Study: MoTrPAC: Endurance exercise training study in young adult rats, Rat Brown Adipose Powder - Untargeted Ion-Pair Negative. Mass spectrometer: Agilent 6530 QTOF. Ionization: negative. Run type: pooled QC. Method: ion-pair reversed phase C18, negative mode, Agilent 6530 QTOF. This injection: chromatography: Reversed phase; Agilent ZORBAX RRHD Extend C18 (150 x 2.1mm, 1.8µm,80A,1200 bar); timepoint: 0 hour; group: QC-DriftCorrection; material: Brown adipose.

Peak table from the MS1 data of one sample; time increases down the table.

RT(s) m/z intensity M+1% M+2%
110 464.021 2.9e3 - -
111 646.002 2.5e3 - -
111 573.020 2.1e3 - -
112 286.105 3.0e3 - -
113 557.972 2.2e3 - -
114 206.010 2.2e3 - -
115 146.966 6.3e3 - -
115 61.989 3.7e3 - -
115 482.983 3.3e3 - -
115 410.939 2.6e3 - -
115 504.999 2.2e3 - -
117 223.020 2.1e3 - -
118 656.950 3.3e3 - -
118 580.981 2.6e3 - -
119 498.979 3.3e3 - -
119 340.995 2.3e3 - -
120 143.992 5.1e3 - -
120 545.015 3.5e3 - -
120 232.870 2.9e3 - -
120 632.955 2.7e3 - -
120 305.024 2.7e3 - -
120 374.927 2.4e3 - -
120 534.921 2.2e3 - -
120 650.932 2.1e3 - -
121 392.966 6.0e3 21 51
121 516.954 3.9e3 - -
121 492.953 3.9e3 - -
121 562.988 3.5e3 - -
121 318.976 3.1e3 - -
121 494.941 2.8e3 - -
121 450.925 2.2e3 - -
122 374.993 8.6e3 21 -
122 556.972 8.1e3 27 -
122 538.999 6.5e3 - -
122 400.980 3.6e3 - -
122 334.972 3.4e3 - -
122 496.973 3.4e3 - -
122 592.937 3.3e3 42 53
122 293.020 3.0e3 - -
122 252.969 2.7e3 - -
122 370.924 2.2e3 - -
123 480.985 7.7e3 29 -
123 456.996 6.4e3 20 -
123 574.949 5.3e3 - -
123 638.974 4.8e3 - -
123 416.975 4.2e3 - -
123 510.936 4.1e3 - -
123 576.941 3.8e3 - -
123 490.964 3.2e3 - -
123 434.951 3.0e3 - -
123 412.934 2.8e3 - -
123 321.018 2.7e3 - -
123 674.940 2.3e3 - -
123 464.014 2.3e3 - -
124 135.031 9.2e3 - -
124 474.969 8.0e3 21 44
124 236.972 7.7e3 - -
124 375.020 5.6e3 - -
124 621.001 3.3e3 - -
124 315.002 3.0e3 - -
124 598.956 2.9e3 - -
124 572.961 2.8e3 - -
124 422.997 2.8e3 - -
124 714.958 2.6e3 - -
124 614.927 2.5e3 - -
124 532.928 2.5e3 - -
124 616.926 2.4e3 - -
124 732.934 2.4e3 52 91
124 720.975 2.3e3 - -
124 552.887 2.2e3 - -
124 408.962 2.2e3 - -
124 368.922 2.1e3 - -
124 550.891 2.1e3 - -
124 738.946 2.1e3 - -
125 397.004 5.7e3 - -
125 250.973 4.4e3 - -
125 558.968 4.2e3 - -
125 332.976 4.0e3 - -
125 414.975 3.8e3 - -
125 220.008 3.1e3 - -
125 252.967 2.6e3 - -
125 640.969 2.2e3 - -
126 463.013 9.7e3 - -
126 398.982 8.6e3 19 -
126 316.980 7.2e3 - -
126 478.999 3.0e3 - -
126 387.028 2.8e3 - -
126 550.954 2.3e3 - -
128 460.014 2.2e3 - -
128 378.011 2.2e3 - -
129 338.056 5.9e3 - -
129 420.058 4.4e3 - -
129 356.029 4.0e3 - -
130 491.133 4.4e3 - -
131 262.070 4.1e3 - -
131 497.150 2.2e3 - -
132 415.147 4.7e3 - -
132 189.097 4.5e3 - -
132 392.153 2.6e3 - -
132 511.103 2.1e3 - -
132 312.069 2.1e3 - -
133 383.125 9.1e3 - -
133 480.203 8.9e3 29 -
133 530.191 7.6e3 28 -
133 486.221 7.6e3 26 -
133 409.130 7.5e3 28 -
133 289.184 7.2e3 - -
133 430.223 6.1e3 24 -
133 310.150 5.6e3 - -
133 562.206 5.4e3 34 -
133 498.175 4.6e3 31 57
133 427.102 4.4e3 - -
133 448.194 4.4e3 25 43
133 339.163 3.8e3 - -
133 536.211 3.7e3 - -
133 469.137 3.2e3 - -
133 580.172 3.0e3 - -
133 639.299 3.0e3 - -
133 405.107 3.0e3 - -
133 683.265 2.9e3 49 -
133 429.100 2.7e3 - -
133 467.047 2.7e3 - -
133 651.250 2.7e3 - -
133 548.153 2.6e3 - -
133 342.174 2.5e3 - -
133 520.155 2.5e3 - -
133 601.270 2.3e3 - -
133 492.240 2.3e3 - -
133 454.215 2.2e3 - -
133 598.135 2.2e3 - -
134 304.103 6.9e3 - -
134 436.242 6.2e3 - -
134 354.083 4.7e3 - -
134 633.279 4.7e3 - -
134 398.062 4.2e3 - -
134 568.224 3.7e3 - -
134 509.104 2.8e3 - -
134 442.261 2.8e3 - -
134 451.164 2.8e3 - -
134 733.246 2.8e3 - -
134 638.092 2.7e3 - -
134 586.184 2.5e3 - -
134 551.140 2.5e3 - -
134 504.195 2.5e3 - -
134 519.120 2.4e3 - -
134 457.181 2.4e3 - -
134 665.303 2.4e3 - -
134 501.143 2.1e3 - -
134 583.299 2.1e3 - -
135 250.952 2.8e3 - -
136 634.067 2.2e3 - -
137 236.004 4.3e3 - -
137 380.092 2.9e3 - -
137 391.021 2.2e3 - -
137 438.033 2.1e3 - -
138 326.989 2.4e3 - -
139 470.056 7.1e3 21 44
139 463.013 4.0e3 - -
139 554.055 2.5e3 - -
139 610.073 2.4e3 - -
139 462.094 2.3e3 - -
139 441.006 2.3e3 - -
140 458.104 3.2e3 - -
140 506.023 2.6e3 - -
140 646.018 2.2e3 - -
141 529.177 4.6e3 - -
141 676.234 3.7e3 - -
141 499.069 3.0e3 - -
141 699.116 2.8e3 - -
141 619.112 2.3e3 - -
141 385.048 2.1e3 - -
141 611.182 2.1e3 - -
141 466.035 2.1e3 - -
142 600.250 5.4e3 - -
142 623.133 4.5e3 - -
142 747.306 4.2e3 - -
142 246.029 4.2e3 - -
142 618.222 3.7e3 - -
142 688.187 3.7e3 48 50
142 317.102 3.1e3 - -
142 670.215 2.7e3 - -
142 547.148 2.6e3 - -
142 770.192 2.4e3 - -
142 700.223 2.3e3 - -
143 380.177 9.1e3 - -
143 454.216 8.0e3 32 53
143 588.114 7.8e3 - -
143 114.934 6.0e3 - -
143 371.187 4.6e3 - -
143 535.111 4.6e3 - -
143 765.280 4.1e3 42 48
143 524.265 4.1e3 - -
143 517.041 4.0e3 43 -
143 741.191 3.9e3 - -
143 588.212 3.5e3 - -
143 759.259 3.1e3 - -
143 824.399 3.0e3 - -
143 606.277 2.7e3 - -
143 362.124 2.6e3 - -
143 677.341 2.4e3 - -
143 534.214 2.4e3 - -
143 608.182 2.3e3 - -
143 918.356 2.2e3 - -
143 424.139 2.2e3 - -
143 720.266 2.2e3 - -
144 442.262 1.1e4 - -
144 607.292 8.6e3 27 46
144 595.339 8.0e3 19 -
144 612.203 7.5e3 39 42
144 423.083 7.4e3 27 -
144 541.129 7.2e3 - -
144 683.275 7.1e3 35 47
144 294.095 6.7e3 - -
144 736.377 6.6e3 44 -
144 742.396 6.6e3 - -
144 671.323 6.4e3 31 -
144 754.348 6.4e3 37 50
144 536.219 6.3e3 - -
144 136.108 6.0e3 - -
144 383.143 5.5e3 37 40
144 435.038 5.1e3 - -
144 270.005 5.1e3 - -
144 100.934 5.0e3 - -
144 277.084 5.0e3 - -
144 570.142 4.9e3 44 -
144 310.151 4.7e3 - -
144 760.369 4.3e3 - -
144 465.146 4.1e3 - -
144 218.110 4.1e3 - -
144 689.295 4.1e3 - -
144 118.929 3.8e3 - -
144 594.134 3.8e3 43 54
144 836.352 3.6e3 - -
144 432.031 3.4e3 - -
144 558.163 3.4e3 - -
144 889.454 3.3e3 - -
144 368.077 3.1e3 - -
144 753.330 3.1e3 - -
144 818.380 3.1e3 - -
144 723.221 3.0e3 - -
144 452.209 3.0e3 - -
144 517.139 3.0e3 - -
144 907.425 2.9e3 - -
144 288.180 2.9e3 - -
144 842.373 2.9e3 - -
144 747.210 2.9e3 - -
144 748.415 2.8e3 - -
144 538.216 2.7e3 - -
144 895.474 2.7e3 - -
144 830.332 2.7e3 - -
144 682.253 2.6e3 - -
144 446.191 2.6e3 - -
144 741.289 2.5e3 - -
144 847.285 2.5e3 - -
144 762.367 2.5e3 - -
144 599.268 2.4e3 - -
144 610.088 2.4e3 - -
144 299.138 2.4e3 - -
144 438.050 2.3e3 - -
144 437.036 2.2e3 - -
144 841.262 2.2e3 - -
144 179.056 2.2e3 - -
144 696.272 2.2e3 - -
144 708.156 2.1e3 - -
144 402.158 2.1e3 - -
144 894.269 2.1e3 - -
144 777.229 2.1e3 - -
145 396.139 9.7e3 24 -
145 215.065 9.6e3 - -
145 447.172 9.5e3 - -
145 417.065 9.0e3 22 -
145 99.926 8.4e3 - -
145 594.230 8.0e3 25 -
145 665.304 7.9e3 31 -
145 115.921 5.3e3 - -
145 576.161 4.4e3 38 -
145 303.044 4.4e3 - -
145 677.255 4.0e3 - -
145 430.077 3.7e3 - -
145 445.193 3.4e3 - -
145 563.167 3.1e3 - -
145 451.205 2.9e3 - -
145 456.121 2.9e3 - -
145 453.199 2.7e3 - -
145 748.324 2.6e3 - -
145 527.196 2.6e3 - -
145 714.247 2.6e3 - -
145 613.312 2.6e3 - -
145 487.089 2.5e3 - -
145 659.285 2.5e3 - -
145 567.191 2.4e3 - -
145 812.362 2.3e3 - -
145 729.238 2.2e3 - -
145 173.962 2.2e3 - -
145 432.073 2.1e3 - -
145 702.290 2.1e3 - -
146 306.052 1.0e4 - -
146 523.156 7.4e3 - -
146 561.171 5.0e3 - -
146 694.206 4.0e3 - -
146 606.183 4.0e3 - -
146 589.114 3.6e3 - -
146 308.046 3.6e3 - -
146 549.215 3.5e3 - -
146 131.945 3.1e3 - -
146 303.943 2.9e3 - -
147 388.052 8.6e3 19 40
147 617.114 4.7e3 - -
147 131.916 4.5e3 - -
147 605.159 3.7e3 - -
147 543.127 3.4e3 - -
147 110.025 3.2e3 - -
147 643.173 2.8e3 - -
147 599.142 2.7e3 - -
147 625.200 2.5e3 - -
147 635.087 2.4e3 - -
147 537.108 2.3e3 - -
147 519.037 2.2e3 - -
147 776.211 2.2e3 - -
147 701.107 2.1e3 - -
148 546.041 5.1e3 - -
148 464.038 4.3e3 - -
148 111.021 3.5e3 - -
148 478.142 3.5e3 - -
148 512.079 2.6e3 - -
148 472.126 2.4e3 - -
148 705.141 2.3e3 - -
148 412.067 2.2e3 - -
149 452.083 8.2e3 22 -
149 132.924 7.3e3 - -
149 534.085 5.0e3 - -
149 376.099 4.9e3 - -
149 552.060 4.7e3 - -
149 628.044 4.4e3 38 43
149 487.132 4.3e3 - -
149 345.992 2.6e3 - -
149 467.951 2.5e3 - -
149 548.038 2.4e3 - -
149 564.015 2.3e3 - -
149 200.057 2.2e3 - -
149 549.045 2.2e3 - -
149 576.101 2.1e3 - -
150 325.066 7.4e3 - -
150 401.052 4.5e3 - -
150 441.008 3.8e3 - -
150 446.067 3.2e3 - -
150 528.070 3.1e3 - -
150 523.008 2.8e3 - -
150 416.017 2.6e3 - -
150 616.085 2.6e3 - -
150 407.067 2.5e3 - -
150 554.057 2.4e3 - -
150 692.070 2.3e3 - -
150 646.023 2.2e3 - -
150 728.023 2.2e3 - -
150 634.059 2.2e3 - -
150 534.958 2.1e3 - -
150 506.024 2.1e3 - -
151 143.991 4.0e3 - -
151 423.032 3.0e3 - -
151 382.980 2.3e3 - -
151 159.940 2.3e3 - -
151 347.047 2.1e3 - -
151 443.001 2.1e3 - -
152 640.969 2.6e3 - -
152 516.988 2.6e3 - -
152 710.046 2.3e3 - -
153 492.945 3.3e3 - -
154 558.967 4.3e3 - -
154 734.928 2.3e3 58 -
154 258.989 2.2e3 - -
155 611.924 2.2e3 - -
155 578.937 2.2e3 - -
156 650.931 2.6e3 - -
156 572.839 2.3e3 - -
156 449.978 2.2e3 - -
156 632.884 2.2e3 - -
157 480.985 1.0e4 - -
157 638.973 5.3e3 - -
157 562.985 3.8e3 - -
157 529.924 3.2e3 - -
157 494.937 3.1e3 - -
157 580.986 3.0e3 - -
157 396.876 2.9e3 - -
157 592.939 2.8e3 - -
157 554.872 2.4e3 - -
157 378.904 2.3e3 - -
157 610.908 2.3e3 - -
157 652.926 2.2e3 - -
157 374.926 2.2e3 - -
157 283.264 2.1e3 - -
157 674.941 2.1e3 - -
157 189.958 2.1e3 - -
158 556.971 1.1e4 21 -
158 398.982 9.6e3 - -
158 538.998 5.7e3 24 -
158 232.869 5.2e3 - -
158 434.951 4.2e3 - -
158 249.979 3.9e3 - -
158 545.014 3.4e3 - -
